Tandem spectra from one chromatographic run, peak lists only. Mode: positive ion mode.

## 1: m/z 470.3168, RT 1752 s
strong (>30%): 451.8553 425.9051 423.9478 402.8529 401.9268 385.0031 256.8995
medium (5-30%): 450.0290 429.0106 411.9265 410.8996 409.9411 386.1832 357.0926

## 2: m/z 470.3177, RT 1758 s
strong (>30%): 451.7094 425.1566 424.0546 402.9966 402.0311 396.0497 256.9028
medium (5-30%): 452.7371 449.9596 425.8639 413.1768 410.8215 410.1741 305.1746

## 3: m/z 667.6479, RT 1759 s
strong (>30%): 599.6134 598.7874 293.1978
medium (5-30%): 649.9480 649.0950 621.8898 618.4999 606.8762 355.1407 354.3671 311.3106 309.3644 284.1553 179.1844

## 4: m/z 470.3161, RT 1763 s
strong (>30%): 451.7699 425.9388 424.8690 423.9126 410.7673 409.8744 402.9297 402.0314 256.9196
medium (5-30%): 453.2392 452.6831 395.9123 364.2544 357.1801

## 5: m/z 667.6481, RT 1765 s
strong (>30%): 623.7206 621.9655 599.7103 516.1738 295.2141 294.3508 293.3029 275.3333
medium (5-30%): 650.3375 638.2285 584.8109 355.2197 312.3867 168.9678

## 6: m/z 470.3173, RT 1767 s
strong (>30%): 451.8375 425.7826 423.9228 410.8325 402.8626 402.0077 256.9250
medium (5-30%): 452.7765 449.8514 428.9475 425.0000 420.0066 410.2270 326.0386

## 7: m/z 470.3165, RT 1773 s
strong (>30%): 451.8924 423.8103 402.0125 257.0041
medium (5-30%): 452.8401 428.9624 426.4162 412.9504 411.8613 410.9197 410.1779 402.9690 395.9538 385.0004

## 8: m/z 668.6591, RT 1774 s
strong (>30%): 659.5999 622.4706 600.8906 516.0811 311.3708 283.2947
medium (5-30%): 650.0966 623.0721 599.8022 487.0938 356.3793 295.3516 293.2050 277.1958

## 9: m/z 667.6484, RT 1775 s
strong (>30%): 598.8083 354.3910 294.2165 293.2608 276.2862 275.2226
medium (5-30%): 649.8548 621.8597 599.7019 516.1711 359.4214 355.3950 353.3202 277.2230

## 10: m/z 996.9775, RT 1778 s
strong (>30%): 666.5950
medium (5-30%): 668.6048 667.6422
weak (<5%): 978.5871

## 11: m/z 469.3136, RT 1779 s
strong (>30%): 451.0302 400.8299 325.0194
medium (5-30%): 451.8524 426.8235 425.9952 423.9651 423.0400 408.9006 386.9681 338.9925
weak (<5%): 452.4605 427.8729

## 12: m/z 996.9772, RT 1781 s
strong (>30%): 666.5740
medium (5-30%): 978.5790 669.5884 668.6339 667.6450

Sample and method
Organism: Mus musculus
Mass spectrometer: LTQ-FT Thermo Scientific
Preparation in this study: Lipid droplets isolated from mouse liver, lipids extracted, diluted 1:50 for TG and 1:3 for phospholipids; reverse-phase C18 UHPLC (Hypersil GOLD) with positive ESI on LTQ-FT Ultra.
Study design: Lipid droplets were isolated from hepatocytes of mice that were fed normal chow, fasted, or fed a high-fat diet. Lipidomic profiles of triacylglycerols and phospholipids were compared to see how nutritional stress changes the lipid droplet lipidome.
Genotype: wild type
Treatment: fed normal chow diet
Material: hepatocyte lipid droplets
Method: TG positive mode LC-MS, LTQ ion trap
Title: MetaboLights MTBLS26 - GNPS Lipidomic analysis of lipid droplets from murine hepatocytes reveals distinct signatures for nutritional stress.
